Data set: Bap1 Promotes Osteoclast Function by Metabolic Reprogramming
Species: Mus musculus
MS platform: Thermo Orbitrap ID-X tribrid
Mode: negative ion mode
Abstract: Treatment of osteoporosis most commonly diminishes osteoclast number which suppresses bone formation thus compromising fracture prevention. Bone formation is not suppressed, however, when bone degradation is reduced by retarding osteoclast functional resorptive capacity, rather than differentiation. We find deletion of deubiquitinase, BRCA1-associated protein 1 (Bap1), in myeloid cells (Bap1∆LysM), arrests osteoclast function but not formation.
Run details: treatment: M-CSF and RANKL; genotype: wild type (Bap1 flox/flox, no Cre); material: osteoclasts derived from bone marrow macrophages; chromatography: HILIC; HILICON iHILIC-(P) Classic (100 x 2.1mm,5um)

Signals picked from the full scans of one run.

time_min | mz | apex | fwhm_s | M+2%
6.07 | 793.165 | 4.7e3 | 7 | -
6.07 | 203.067 | 2.7e3 | 14 | -
6.07 | 436.220 | 2.5e3 | 7 | -
6.10 | 154.012 | 1.6e4 | 12 | -
6.10 | 131.035 | 1.1e4 | 16 | -
6.10 | 171.499 | 6.1e3 | 10 | -
6.10 | 167.997 | 5.5e3 | 9 | -
6.10 | 224.023 | 3.6e3 | 9 | -
6.10 | 99.009 | 2.4e3 | 31 | -
6.10 | 265.068 | 1.8e3 | 9 | -
6.10 | 126.020 | 1.8e3 | 7 | -
6.10 | 73.679 | 1.6e3 | 7 | -
6.13 | 795.144 | 2.3e4 | 7 | -
6.13 | 795.132 | 2.0e4 | 9 | -
6.13 | 145.065 | 1.4e4 | 7 | -
6.13 | 115.004 | 1.3e4 | 12 | -
6.13 | 808.163 | 1.3e4 | 7 | -
6.13 | 287.050 | 1.1e4 | 9 | -
6.13 | 117.021 | 3.4e3 | 9 | -
6.16 | 273.038 | 3.7e4 | 10 | -
6.16 | 540.054 | 3.3e4 | 12 | -
6.16 | 113.036 | 2.0e4 | 16 | -
6.16 | 344.006 | 1.7e4 | 12 | -
6.16 | 808.176 | 1.3e4 | 9 | -
6.16 | 154.027 | 9.1e3 | 7 | -
6.16 | 146.059 | 7.3e3 | 10 | -
6.16 | 625.345 | 5.6e3 | 9 | -
6.16 | 175.025 | 5.5e3 | 12 | -
6.16 | 300.081 | 5.5e3 | 9 | -
6.16 | 541.055 | 4.6e3 | 7 | -
6.16 | 101.072 | 3.2e3 | 7 | -
6.16 | 244.130 | 2.1e3 | 9 | -
6.16 | 248.097 | 2.1e3 | 10 | -
6.16 | 249.985 | 2.0e3 | 7 | -
6.19 | 280.050 | 3.7e4 | 12 | -
6.19 | 73.568 | 1.2e4 | 10 | -
6.19 | 167.044 | 1.2e4 | 12 | -
6.19 | 272.054 | 1.2e4 | 9 | -
6.19 | 474.146 | 9.6e3 | 9 | -
6.19 | 329.194 | 8.5e3 | 9 | -
6.19 | 625.339 | 5.6e3 | 12 | -
6.19 | 160.061 | 5.2e3 | 12 | -
6.19 | 443.262 | 5.2e3 | 17 | -
6.19 | 517.275 | 4.7e3 | 10 | -
6.19 | 73.567 | 3.9e3 | 10 | -
6.19 | 146.028 | 3.7e3 | 14 | -
6.19 | 229.044 | 2.9e3 | 12 | -
6.19 | 509.286 | 2.4e3 | 9 | -
6.19 | 343.124 | 2.0e3 | 12 | -
6.19 | 513.267 | 1.6e3 | 16 | -
6.22 | 304.115 | 3.2e4 | 9 | -
6.22 | 112.052 | 2.7e4 | 14 | -
6.22 | 95.980 | 2.2e4 | 7 | -
6.22 | 475.100 | 2.1e4 | 7 | -
6.22 | 462.068 | 1.7e4 | 7 | -
6.22 | 365.135 | 1.3e4 | 11 | -
6.22 | 607.312 | 1.1e4 | 9 | -
6.22 | 301.188 | 6.2e3 | 11 | -
6.22 | 287.173 | 5.2e3 | 11 | -
6.22 | 94.983 | 4.8e3 | 9 | -
6.22 | 93.019 | 4.5e3 | 16 | -
6.22 | 86.025 | 4.3e3 | 67 | -
6.22 | 156.524 | 3.7e3 | 11 | -
6.22 | 401.131 | 3.2e3 | 7 | -
6.22 | 414.200 | 2.5e3 | 7 | -
6.22 | 132.020 | 2.3e3 | 28 | -
6.22 | 84.045 | 1.8e3 | 10 | -
6.25 | 156.023 | 5.8e4 | 9 | -
6.25 | 154.027 | 3.8e4 | 9 | -
6.25 | 123.902 | 3.3e4 | 30 | -
6.25 | 121.041 | 2.3e4 | 33 | -
6.25 | 333.023 | 9.7e3 | 9 | -
6.25 | 157.021 | 7.7e3 | 9 | -
6.25 | 166.008 | 7.5e3 | 9 | -
6.25 | 284.033 | 5.8e3 | 9 | -
6.25 | 90.971 | 3.6e3 | 9 | -
6.25 | 145.038 | 3.4e3 | 11 | -
6.25 | 269.138 | 3.3e3 | 9 | -
6.25 | 165.009 | 3.2e3 | 7 | -
6.25 | 412.231 | 2.7e3 | 11 | -
6.25 | 238.109 | 2.7e3 | 42 | -
6.25 | 96.960 | 2.7e3 | 49 | -
6.25 | 712.378 | 2.5e3 | 9 | -
6.25 | 455.262 | 2.2e3 | 12 | -
6.25 | 138.019 | 1.6e3 | 28 | -
6.25 | 153.030 | 1.6e3 | 25 | -
6.28 | 166.029 | 1.8e4 | 11 | -
6.28 | 371.205 | 9.8e3 | 12 | -
6.28 | 351.012 | 7.3e3 | 9 | -
6.28 | 93.035 | 4.6e3 | 26 | -
6.28 | 156.523 | 4.4e3 | 9 | -
6.28 | 239.140 | 2.9e3 | 14 | -
6.28 | 304.044 | 2.6e3 | 9 | -
6.28 | 111.056 | 2.5e3 | 40 | -
6.28 | 101.061 | 2.4e3 | 37 | -
6.28 | 94.983 | 2.4e3 | 17 | -
6.28 | 245.093 | 2.2e3 | 25 | -
6.28 | 174.986 | 1.9e3 | 21 | -
6.28 | 248.973 | 1.8e3 | 35 | -
6.31 | 358.209 | 1.9e4 | 11 | -
6.31 | 250.039 | 7.0e3 | 11 | -
6.31 | 403.195 | 5.1e3 | 11 | -
6.31 | 144.045 | 2.6e3 | 35 | -
6.31 | 166.014 | 2.2e3 | 7 | -
6.31 | 404.105 | 1.9e3 | 11 | -
6.31 | 172.063 | 1.9e3 | 17 | -
6.31 | 471.257 | 1.7e3 | 19 | -
6.34 | 217.083 | 4.5e4 | 9 | -
6.34 | 306.050 | 2.9e4 | 9 | -
6.34 | 98.025 | 2.5e4 | 11 | -
6.34 | 78.959 | 2.4e4 | 14 | -
6.34 | 146.046 | 2.0e4 | 18 | -
6.34 | 233.078 | 1.0e4 | 11 | -
6.34 | 343.199 | 9.2e3 | 11 | -
6.34 | 242.080 | 8.7e3 | 14 | -
6.34 | 323.620 | 7.5e3 | 9 | -
6.34 | 402.236 | 6.9e3 | 9 | -
6.34 | 648.251 | 5.7e3 | 7 | -
6.34 | 168.043 | 5.7e3 | 12 | -
6.34 | 414.236 | 4.5e3 | 21 | -
6.34 | 170.997 | 4.2e3 | 12 | -
6.34 | 429.247 | 4.0e3 | 12 | -
6.34 | 207.015 | 3.6e3 | 9 | -
6.34 | 95.962 | 3.5e3 | 9 | -
6.34 | 676.326 | 3.3e3 | 9 | -
6.34 | 171.066 | 2.9e3 | 26 | -
6.34 | 133.041 | 2.6e3 | 109 | -
6.34 | 466.201 | 2.4e3 | 9 | -
6.34 | 198.954 | 2.3e3 | 32 | -
6.34 | 529.275 | 2.2e3 | 11 | -
6.34 | 134.036 | 1.6e3 | 18 | -
6.36 | 130.087 | 3.6e4 | 21 | -
6.36 | 163.025 | 3.5e4 | 9 | -
6.36 | 182.059 | 2.7e4 | 11 | -
6.36 | 76.970 | 1.9e4 | 11 | -
6.36 | 343.091 | 1.7e4 | 9 | -
6.36 | 647.062 | 1.6e4 | 11 | -
6.36 | 647.065 | 1.5e4 | 7 | -
6.36 | 345.010 | 1.5e4 | 11 | -
6.36 | 111.020 | 1.4e4 | 21 | -
6.36 | 384.225 | 1.2e4 | 12 | -
6.36 | 324.026 | 1.0e4 | 9 | -
6.36 | 506.094 | 7.7e3 | 7 | -
6.36 | 401.006 | 7.1e3 | 11 | -
6.36 | 229.083 | 7.1e3 | 11 | -
6.36 | 225.065 | 6.4e3 | 11 | -
6.36 | 264.109 | 5.9e3 | 11 | -
6.36 | 269.089 | 5.0e3 | 12 | -
6.36 | 194.906 | 4.1e3 | 12 | -
6.36 | 122.985 | 3.8e3 | 11 | -
6.36 | 125.024 | 3.5e3 | 59 | -
6.36 | 80.757 | 2.9e3 | 11 | -
6.36 | 280.023 | 2.8e3 | 7 | -
6.36 | 423.199 | 2.8e3 | 11 | -
6.36 | 699.803 | 2.6e3 | 7 | -
6.36 | 149.047 | 2.6e3 | 21 | -
6.36 | 445.195 | 2.5e3 | 7 | -
6.36 | 136.052 | 2.4e3 | 18 | -
6.36 | 243.124 | 2.3e3 | 37 | -
6.36 | 268.050 | 2.2e3 | 18 | -
6.36 | 445.242 | 2.2e3 | 7 | -
6.36 | 457.253 | 2.2e3 | 21 | -
6.36 | 134.061 | 2.0e3 | 19 | -
6.36 | 259.119 | 1.9e3 | 16 | -
6.36 | 193.035 | 1.7e3 | 14 | -
6.36 | 172.098 | 1.6e3 | 32 | -
6.39 | 166.054 | 3.4e4 | 16 | -
6.39 | 83.025 | 2.8e4 | 33 | -
6.39 | 95.980 | 1.9e4 | 14 | -
6.39 | 129.019 | 1.2e4 | 12 | -
6.39 | 323.020 | 1.1e4 | 7 | -
6.39 | 323.017 | 1.0e4 | 11 | -
6.39 | 211.001 | 7.4e3 | 12 | -
6.39 | 161.010 | 5.0e3 | 7 | -
6.39 | 130.041 | 3.9e3 | 26 | -
6.39 | 81.046 | 3.5e3 | 59 | -
6.39 | 228.064 | 3.4e3 | 18 | -
6.39 | 80.758 | 2.8e3 | 9 | -
6.39 | 116.959 | 2.6e3 | 30 | -
6.39 | 119.035 | 2.4e3 | 32 | -
6.39 | 100.004 | 2.2e3 | 30 | -
6.39 | 74.026 | 2.1e3 | 11 | -
6.39 | 107.934 | 1.9e3 | 7 | -
6.39 | 199.134 | 1.8e3 | 19 | -
6.42 | 101.024 | 3.6e4 | 9 | -
6.42 | 93.009 | 3.1e4 | 21 | -
6.42 | 253.050 | 2.4e4 | 9 | -
6.42 | 321.130 | 1.6e4 | 9 | -
6.42 | 93.001 | 1.3e4 | 61 | -
6.42 | 100.986 | 1.2e4 | 28 | -
6.42 | 97.041 | 7.6e3 | 59 | -
6.42 | 172.958 | 6.6e3 | 38 | -
6.42 | 371.649 | 6.4e3 | 7 | -
6.42 | 154.947 | 6.2e3 | 42 | -
6.42 | 256.130 | 6.0e3 | 9 | -
6.42 | 156.946 | 5.0e3 | 52 | -
6.42 | 302.147 | 5.0e3 | 9 | -
6.42 | 500.283 | 4.4e3 | 9 | -
6.42 | 345.189 | 4.2e3 | 21 | -
6.42 | 136.077 | 3.8e3 | 30 | -
6.42 | 251.079 | 3.8e3 | 9 | -
6.42 | 168.991 | 3.6e3 | 9 | -
6.42 | 388.220 | 3.5e3 | 18 | -
6.42 | 464.227 | 3.4e3 | 11 | -
6.42 | 251.004 | 3.2e3 | 11 | -
6.42 | 327.178 | 3.1e3 | 11 | -
6.42 | 120.067 | 3.0e3 | 39 | -
6.42 | 171.139 | 2.9e3 | 35 | -
6.42 | 214.833 | 2.5e3 | 18 | -
6.42 | 177.040 | 2.4e3 | 12 | -
6.42 | 285.271 | 2.3e3 | 11 | -
6.42 | 115.076 | 2.2e3 | 32 | -
6.42 | 144.030 | 2.1e3 | 16 | -
6.42 | 185.118 | 2.1e3 | 33 | -
6.42 | 165.067 | 2.0e3 | 27 | -
6.45 | 300.049 | 1.8e4 | 12 | -
6.45 | 538.083 | 7.6e3 | 9 | -
6.45 | 185.057 | 7.1e3 | 9 | -
6.45 | 116.046 | 5.1e3 | 7 | -
6.45 | 141.021 | 3.9e3 | 14 | -
6.45 | 141.067 | 3.6e3 | 16 | -
6.45 | 160.949 | 2.4e3 | 35 | -
6.45 | 393.188 | 2.4e3 | 9 | -
6.45 | 103.004 | 2.3e3 | 26 | -
6.48 | 356.992 | 3.1e4 | 9 | -
6.48 | 175.995 | 2.9e4 | 11 | -
6.48 | 203.067 | 2.1e4 | 11 | 10
6.48 | 176.993 | 1.8e4 | 9 | -
6.48 | 274.141 | 1.1e4 | 9 | -
6.48 | 177.993 | 1.0e4 | 9 | -
6.48 | 201.099 | 9.6e3 | 11 | -
6.48 | 214.054 | 9.1e3 | 9 | -
6.48 | 299.172 | 3.6e3 | 9 | -
6.48 | 104.025 | 2.3e3 | 35 | -
6.48 | 603.313 | 2.2e3 | 9 | -
6.48 | 122.036 | 2.2e3 | 14 | -
6.48 | 155.071 | 2.0e3 | 19 | -
6.48 | 395.192 | 1.8e3 | 12 | -
6.48 | 148.052 | 1.7e3 | 19 | -
6.48 | 68.996 | 1.7e3 | 18 | -
6.51 | 112.985 | 5.0e4 | 14 | -
6.51 | 91.030 | 2.1e4 | 20 | -
6.51 | 229.012 | 1.6e4 | 11 | -
6.51 | 236.031 | 1.4e4 | 9 | -
6.51 | 481.280 | 1.3e4 | 9 | -
6.51 | 239.034 | 1.3e4 | 9 | -
6.51 | 429.104 | 1.2e4 | 7 | -
6.51 | 80.965 | 1.1e4 | 7 | -
6.51 | 152.996 | 8.8e3 | 9 | -
6.51 | 370.209 | 8.6e3 | 11 | -
6.51 | 144.975 | 8.6e3 | 37 | -
6.51 | 159.030 | 4.0e3 | 9 | -
6.51 | 134.865 | 2.5e3 | 19 | -
6.51 | 397.114 | 2.2e3 | 7 | -
6.54 | 481.277 | 1.8e4 | 11 | -
6.54 | 171.041 | 1.5e4 | 7 | -
6.54 | 400.220 | 1.1e4 | 11 | -
6.54 | 348.001 | 1.1e4 | 14 | -
6.54 | 189.052 | 9.9e3 | 7 | -
6.54 | 426.248 | 9.4e3 | 9 | -
6.54 | 280.050 | 9.2e3 | 7 | -
6.54 | 357.189 | 8.2e3 | 7 | -
6.54 | 317.183 | 7.8e3 | 12 | -
6.54 | 173.093 | 6.4e3 | 7 | -
6.54 | 215.046 | 5.9e3 | 7 | -
6.54 | 365.183 | 4.9e3 | 11 | -
6.54 | 274.105 | 3.9e3 | 7 | -
6.54 | 94.982 | 3.5e3 | 9 | -
6.54 | 422.205 | 3.5e3 | 12 | -
6.54 | 134.895 | 1.8e3 | 21 | -
6.57 | 312.025 | 4.4e4 | 7 | -
6.57 | 291.083 | 3.7e4 | 5 | -
6.57 | 258.038 | 1.9e4 | 7 | -
6.57 | 122.907 | 1.1e4 | 9 | -
6.57 | 421.006 | 1.0e4 | 5 | -
6.57 | 315.178 | 9.3e3 | 9 | -
6.57 | 140.917 | 7.3e3 | 7 | -
6.57 | 280.036 | 6.2e3 | 5 | -
6.57 | 329.183 | 6.0e3 | 7 | -
6.57 | 160.025 | 5.9e3 | 11 | -
6.57 | 113.061 | 2.6e3 | 19 | -
6.57 | 428.226 | 2.3e3 | 18 | -
6.60 | 307.115 | 1.8e4 | 11 | -
6.60 | 254.913 | 7.6e3 | 23 | -
6.60 | 221.984 | 4.7e3 | 9 | -
6.60 | 308.057 | 4.0e3 | 9 | -
6.60 | 375.188 | 3.5e3 | 7 | -
6.60 | 136.962 | 3.2e3 | 9 | -
6.63 | 216.928 | 1.8e4 | 18 | -
6.63 | 194.940 | 1.3e4 | 7 | -
6.63 | 412.881 | 1.3e4 | 12 | -
6.63 | 512.825 | 1.1e4 | 16 | -
6.63 | 314.905 | 9.9e3 | 16 | -
6.63 | 96.973 | 9.4e3 | 19 | -
6.63 | 334.879 | 7.6e3 | 18 | -
6.63 | 96.963 | 5.4e3 | 11 | -
6.63 | 225.099 | 4.9e3 | 11 | -
6.63 | 439.084 | 4.4e3 | 9 | -
6.63 | 78.961 | 4.0e3 | 7 | -
6.66 | 196.950 | 3.7e4 | 9 | -
6.66 | 488.880 | 3.0e4 | 9 | -
6.66 | 488.875 | 2.5e4 | 10 | -
6.66 | 174.947 | 1.7e4 | 18 | -
6.66 | 194.951 | 1.7e4 | 12 | -
6.66 | 194.941 | 1.7e4 | 14 | -
6.66 | 132.946 | 1.4e4 | 14 | -
6.66 | 80.963 | 1.4e4 | 14 | -
6.66 | 586.857 | 1.3e4 | 9 | -
6.66 | 586.848 | 1.1e4 | 9 | -
6.66 | 156.946 | 7.9e3 | 30 | -
6.66 | 610.794 | 7.4e3 | 14 | -
6.66 | 510.862 | 6.6e3 | 10 | -
6.66 | 195.951 | 6.5e3 | 10 | -
6.66 | 178.940 | 6.3e3 | 12 | -
6.66 | 140.976 | 5.9e3 | 14 | -
6.66 | 414.847 | 4.7e3 | 16 | -
6.66 | 684.824 | 4.4e3 | 7 | -
6.66 | 134.943 | 4.2e3 | 14 | -
6.66 | 414.843 | 4.1e3 | 9 | -
6.66 | 73.231 | 3.4e3 | 10 | -
6.66 | 272.934 | 3.0e3 | 14 | -
6.66 | 398.887 | 2.2e3 | 10 | -
6.66 | 97.256 | 2.1e3 | 10 | -
6.66 | 96.684 | 1.9e3 | 14 | -
6.69 | 96.974 | 9.1e3 | 12 | -
6.69 | 512.820 | 8.4e3 | 19 | -
6.69 | 96.977 | 7.6e3 | 7 | -
6.69 | 194.956 | 5.7e3 | 9 | -
6.69 | 382.550 | 4.2e3 | 11 | -
6.69 | 608.839 | 4.0e3 | 14 | -
6.69 | 644.900 | 3.8e3 | 9 | -
6.69 | 96.998 | 3.0e3 | 9 | -
6.69 | 142.975 | 2.9e3 | 10 | -
6.69 | 73.231 | 2.6e3 | 10 | -
6.69 | 96.978 | 2.2e3 | 14 | -
6.69 | 96.940 | 2.1e3 | 12 | -
6.69 | 706.817 | 2.0e3 | 7 | -
6.69 | 644.911 | 1.9e3 | 9 | -
6.72 | 194.953 | 1.7e4 | 10 | -
6.72 | 610.802 | 1.0e4 | 12 | -
6.72 | 292.935 | 9.7e3 | 9 | -
6.72 | 194.954 | 8.1e3 | 10 | -
6.72 | 510.855 | 6.0e3 | 12 | -
6.72 | 198.918 | 5.6e3 | 18 | -
6.72 | 78.961 | 4.1e3 | 18 | -
6.72 | 176.940 | 3.8e3 | 9 | -
6.72 | 496.859 | 2.9e3 | 10 | -
6.72 | 96.941 | 2.6e3 | 12 | -
6.72 | 356.193 | 1.7e3 | 16 | -
6.75 | 133.013 | 5.8e4 | 18 | -
6.75 | 196.895 | 2.0e4 | 18 | -
6.75 | 503.249 | 9.4e3 | 11 | -
6.75 | 246.146 | 7.7e3 | 11 | -
6.75 | 287.172 | 6.7e3 | 12 | -
6.75 | 233.078 | 5.5e3 | 11 | -
6.75 | 274.153 | 4.7e3 | 14 | -
6.75 | 429.060 | 3.2e3 | 11 | -
6.75 | 385.150 | 2.6e3 | 11 | -
6.75 | 530.472 | 2.3e3 | 12 | -
6.75 | 379.210 | 2.1e3 | 9 | -
6.78 | 302.533 | 3.4e4 | 9 | -
6.78 | 163.025 | 1.5e4 | 11 | -
6.78 | 607.072 | 1.5e4 | 12 | -
6.78 | 118.951 | 9.6e3 | 21 | -
6.78 | 180.952 | 6.5e3 | 18 | -
6.78 | 704.054 | 6.5e3 | 7 | -
6.78 | 67.342 | 6.2e3 | 9 | -
6.78 | 67.343 | 3.9e3 | 9 | -
6.78 | 273.038 | 3.3e3 | 11 | -
6.78 | 197.895 | 2.6e3 | 16 | -
6.78 | 730.351 | 2.4e3 | 9 | -
6.78 | 67.342 | 2.4e3 | 7 | -
6.81 | 210.028 | 1.5e4 | 9 | -
6.81 | 201.051 | 4.1e3 | 11 | -
6.81 | 347.039 | 3.5e3 | 9 | -
6.81 | 308.005 | 2.4e3 | 7 | -
6.81 | 165.019 | 1.9e3 | 48 | -
6.81 | 334.125 | 1.9e3 | 7 | -
6.81 | 290.099 | 1.8e3 | 9 | -
6.84 | 516.200 | 1.2e4 | 11 | -
6.84 | 230.991 | 8.7e3 | 11 | -
6.84 | 689.274 | 5.9e3 | 7 | -
6.84 | 341.194 | 5.7e3 | 11 | -
6.84 | 481.058 | 4.8e3 | 9 | -
6.84 | 433.942 | 2.0e3 | 7 | -
6.84 | 524.237 | 1.7e3 | 7 | -
6.87 | 313.188 | 1.3e4 | 11 | -
6.87 | 516.452 | 1.2e4 | 7 | -
6.87 | 239.077 | 8.4e3 | 13 | -
6.87 | 161.045 | 7.9e3 | 13 | -
6.87 | 335.966 | 6.3e3 | 7 | -
6.87 | 303.167 | 5.8e3 | 11 | -
6.87 | 260.089 | 5.6e3 | 12 | -
6.87 | 277.033 | 5.3e3 | 9 | -
6.87 | 71.014 | 4.3e3 | 14 | -
6.87 | 222.062 | 3.6e3 | 9 | -
6.87 | 219.978 | 3.3e3 | 11 | -
6.87 | 412.959 | 3.1e3 | 7 | -
6.87 | 219.062 | 3.1e3 | 11 | -
6.87 | 412.760 | 3.0e3 | 9 | -
